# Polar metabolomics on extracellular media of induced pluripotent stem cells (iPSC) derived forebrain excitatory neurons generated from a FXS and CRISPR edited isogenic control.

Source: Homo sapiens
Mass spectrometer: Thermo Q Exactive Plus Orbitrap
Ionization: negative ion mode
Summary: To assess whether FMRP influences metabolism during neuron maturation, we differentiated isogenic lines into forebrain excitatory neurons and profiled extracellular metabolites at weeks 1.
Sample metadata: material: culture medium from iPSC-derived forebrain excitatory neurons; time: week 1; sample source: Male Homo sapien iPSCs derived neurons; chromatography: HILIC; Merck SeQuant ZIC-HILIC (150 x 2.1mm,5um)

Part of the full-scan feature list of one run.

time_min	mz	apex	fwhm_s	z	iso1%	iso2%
11.33	200.173	3.3e4	29	-	-	-
11.33	213.186	3.1e4	9	-	-	-
11.35	76.990	3.5e4	13	-	-	-
11.37	96.968	2.7e5	244	-	-	-
11.37	230.104	8.0e4	3	-	-	-
11.37	176.045	5.7e4	6	-	-	-
11.37	263.097	4.6e4	29	-	-	-
11.37	239.068	3.8e4	16	-	-	-
11.37	155.065	3.8e4	33	-	-	-
11.40	78.958	1.8e5	41	-	-	-
11.40	153.066	3.0e4	6	-	-	-
11.42	220.084	4.4e4	4	-	-	-
11.42	136.948	4.3e4	77	-	-	-
11.42	168.049	3.3e4	19	-	-	-
11.42	164.057	3.3e4	7	-	-	-
11.45	133.059	9.7e4	90	-	-	-
11.45	119.060	9.5e4	68	-	-	-
11.45	107.036	7.0e4	7	-	-	-
11.45	207.088	4.1e4	6	-	-	-
11.45	119.035	3.6e4	10	-	-	-
11.45	181.051	3.4e4	7	-	-	-
11.45	206.046	3.0e4	16	-	-	-
11.45	131.060	3.0e4	22	-	-	-
11.47	142.040	7.6e4	51	-	-	-
11.47	240.089	6.4e4	10	-	-	-
11.47	218.104	4.9e4	23	-	-	-
11.47	108.032	4.8e4	41	-	-	-
11.47	263.125	3.8e4	42	-	-	-
11.50	143.107	1.5e5	16	-	-	-
11.50	163.039	3.7e4	38	-	-	-
11.50	211.097	3.4e4	60	-	-	-
11.50	186.067	3.3e4	23	-	-	-
11.52	156.942	1.3e5	80	-	-	-
11.52	211.073	8.3e4	70	-	-	-
11.52	182.046	7.1e4	51	-	-	-
11.52	118.003	6.7e4	13	-	-	-
11.52	212.057	4.9e4	25	-	-	-
11.52	75.993	3.1e4	31	-	-	-
11.54	201.089	4.0e4	25	-	-	-
11.54	97.003	3.9e4	26	-	-	-
11.54	165.074	3.7e4	13	-	-	-
11.54	151.039	3.0e4	23	-	-	-
11.57	218.068	5.7e4	33	-	-	-
11.57	147.055	4.8e4	60	-	-	-
11.57	153.030	4.7e4	20	-	-	-
11.57	158.054	4.4e4	29	-	-	-
11.57	152.926	3.4e4	22	-	-	-
11.57	76.990	3.2e4	7	-	-	-
11.57	91.039	3.1e4	9	-	-	-
11.59	76.003	5.4e4	15	-	-	-
11.59	149.054	5.3e4	45	-	-	-
11.59	115.050	3.9e4	63	-	-	-
11.59	126.019	3.9e4	22	-	-	-
11.59	132.983	3.8e4	80	-	-	-
11.62	174.078	1.0e5	73	-	-	-
11.62	104.024	5.6e4	22	-	-	-
11.62	94.040	4.2e4	25	-	-	-
11.64	117.019	1.4e5	4	-	-	-
11.64	94.003	1.3e5	17	-	-	-
11.64	226.073	7.2e4	3	-	-	-
11.64	115.029	5.3e4	31	-	-	-
11.64	189.041	4.9e4	32	-	-	-
11.64	207.088	4.8e4	19	-	-	-
11.64	172.070	4.7e4	29	-	-	-
11.64	220.101	4.3e4	19	-	-	-
11.64	174.041	4.2e4	28	-	-	-
11.64	139.014	3.4e4	13	-	-	-
11.64	182.056	3.4e4	23	-	-	-
11.64	234.099	3.3e4	13	-	-	-
11.64	155.045	3.2e4	12	-	-	-
11.64	134.054	3.2e4	7	-	-	-
11.67	131.081	2.1e5	19	-	-	-
11.67	224.916	3.7e4	66	-	-	-
11.67	339.200	4.9e4	81	-	-	-
11.69	180.077	4.6e4	36	-	-	-
11.69	118.950	3.0e4	7	-	-	-
11.71	98.023	2.3e5	90	-	-	-
11.71	74.023	1.8e5	32	-	-	-
11.71	117.020	1.0e5	7	-	-	-
11.71	107.036	6.5e4	9	-	-	-
11.71	177.041	6.4e4	13	-	-	-
11.71	143.035	6.0e4	26	-	-	-
11.71	141.066	4.0e4	36	-	-	-
11.71	151.039	3.7e4	6	-	-	-
11.71	192.077	3.5e4	26	-	-	-
11.71	231.100	3.4e4	10	-	-	-
11.71	221.068	3.1e4	4	-	-	-
11.74	78.958	1.7e5	9	-	-	-
11.76	242.105	5.7e4	32	-	-	-
11.76	219.088	4.7e4	25	-	-	-
11.76	215.057	3.3e4	13	-	-	-
11.76	77.968	3.3e4	48	-	-	-
11.76	117.055	3.1e4	33	-	-	-
11.76	187.098	3.0e4	42	-	-	-
11.79	152.926	3.3e4	54	-	-	-
11.81	328.879	3.3e4	54	-	-	-
11.83	117.019	1.3e5	4	-	-	-
11.83	225.089	1.2e5	8	-	-	-
11.83	176.045	8.5e4	4	-	-	-
11.83	229.084	7.4e4	4	-	-	-
11.83	243.100	7.2e4	4	-	-	-
11.83	232.084	6.1e4	3	-	-	-
11.83	115.014	6.0e4	32	-	-	-
11.83	239.105	5.9e4	9	-	-	-
11.83	227.105	5.6e4	4	-	-	-
11.83	119.035	5.3e4	20	-	-	-
11.83	84.019	5.0e4	32	-	-	-
11.83	282.111	4.8e4	8	-	-	-
11.83	112.050	4.2e4	26	-	-	-
11.83	192.077	3.6e4	10	-	-	-
11.83	127.014	3.6e4	7	-	-	-
11.83	84.027	3.5e4	7	-	-	-
11.83	172.976	3.3e4	74	-	-	-
11.83	226.109	3.2e4	16	-	-	-
11.83	257.079	3.1e4	4	-	-	-
11.83	95.060	3.0e4	23	-	-	-
11.86	140.965	5.7e4	83	-	-	-
11.88	117.019	1.1e5	4	-	-	-
11.88	137.054	3.8e4	13	-	-	-
11.88	271.095	3.7e4	6	-	-	-
11.88	78.966	3.0e4	7	-	-	-
11.96	192.919	5.8e4	77	-	-	-
11.96	213.186	3.2e4	32	-	-	-
11.96	191.019	3.0e4	7	-	-	-
12.00	176.046	6.6e4	30	-	-	-
12.00	215.093	5.1e4	80	-	-	-
12.00	72.008	4.0e4	32	-	-	-
12.00	119.043	3.9e4	6	-	-	-
12.00	140.977	3.5e4	41	-	-	-
12.00	112.050	3.4e4	33	-	-	-
12.00	91.039	3.3e4	23	-	-	-
12.00	259.095	3.0e4	4	-	-	-
12.01	246.100	3.7e4	6	-	-	-
12.03	78.958	1.7e5	42	-	-	-
12.03	156.056	1.2e5	12	-	-	-
12.03	117.020	1.2e5	7	-	-	-
12.03	241.084	7.5e4	10	-	-	-
12.03	176.057	7.5e4	12	-	-	-
12.03	165.077	7.3e4	89	-	-	-
12.03	170.046	7.2e4	9	-	-	-
12.03	226.073	7.1e4	10	-	-	-
12.03	132.039	6.5e4	12	-	-	-
12.03	240.089	5.9e4	9	-	-	-
12.03	223.073	5.2e4	10	-	-	-
12.03	104.024	5.2e4	9	-	-	-
12.03	115.029	5.0e4	17	-	-	-
12.03	144.019	5.0e4	26	-	-	-
12.03	187.073	4.9e4	7	-	-	-
12.03	176.941	4.9e4	77	-	-	-
12.03	119.035	4.4e4	13	-	-	-
12.03	212.057	4.3e4	10	-	-	-
12.03	189.041	4.3e4	28	-	-	-
12.03	146.046	3.9e4	9	-	-	-
12.03	197.057	3.8e4	17	-	-	-
12.03	227.105	3.8e4	7	-	-	-
12.03	164.057	3.7e4	9	-	-	-
12.03	226.109	3.7e4	3	-	-	-
12.03	258.100	3.6e4	4	-	-	-
12.03	167.045	3.3e4	12	-	-	-
12.03	123.038	3.2e4	9	-	-	-
12.03	151.039	3.2e4	39	-	-	-
12.03	256.084	3.1e4	4	-	-	-
12.03	245.079	3.1e4	4	-	-	-
12.03	229.073	3.1e4	7	-	-	-
12.03	176.065	3.0e4	6	-	-	-
12.05	156.894	4.6e4	48	-	-	-
12.05	77.968	4.0e4	62	-	-	-
12.05	75.993	3.3e4	28	-	-	-
12.06	238.870	2.5e5	57	-	-	-
12.08	237.871	2.7e5	49	-	-	-
12.08	234.872	2.5e5	51	-	-	-
12.08	98.023	2.2e5	15	-	-	-
12.08	74.992	1.7e5	16	-	-	-
12.08	239.871	1.6e5	45	-	-	-
12.08	180.957	1.2e5	77	-	-	-
12.08	94.003	1.2e5	10	-	-	-
12.08	80.010	3.2e4	28	-	-	-
12.08	161.893	3.1e4	6	-	-	-
12.08	280.874	2.9e4	15	-	-	-
12.08	236.870	1.5e5	49	-	-	-
12.10	242.873	1.5e5	52	-	-	-
12.10	246.930	5.4e4	74	-	-	-
12.10	159.893	4.9e4	78	-	-	-
12.10	160.892	4.1e4	81	-	-	-
12.10	158.943	4.1e4	76	-	-	-
12.13	148.961	7.3e4	80	-	-	-
12.17	128.932	2.3e5	228	-	-	-
12.20	117.020	1.1e5	6	-	-	-
12.20	212.094	1.1e5	95	-	-	-
12.20	219.088	5.4e4	32	-	-	-
12.20	94.040	4.5e4	13	-	-	-
12.20	220.084	4.2e4	4	-	-	-
12.20	153.030	4.1e4	17	-	-	-
12.20	160.070	3.9e4	10	-	-	-
12.20	158.054	3.8e4	20	-	-	-
12.20	212.057	3.6e4	19	-	-	-
12.20	119.043	3.6e4	10	-	-	-
12.22	164.939	3.3e4	28	-	-	-
12.25	74.992	1.8e5	41	-	-	-
12.25	117.019	1.0e5	6	-	-	-
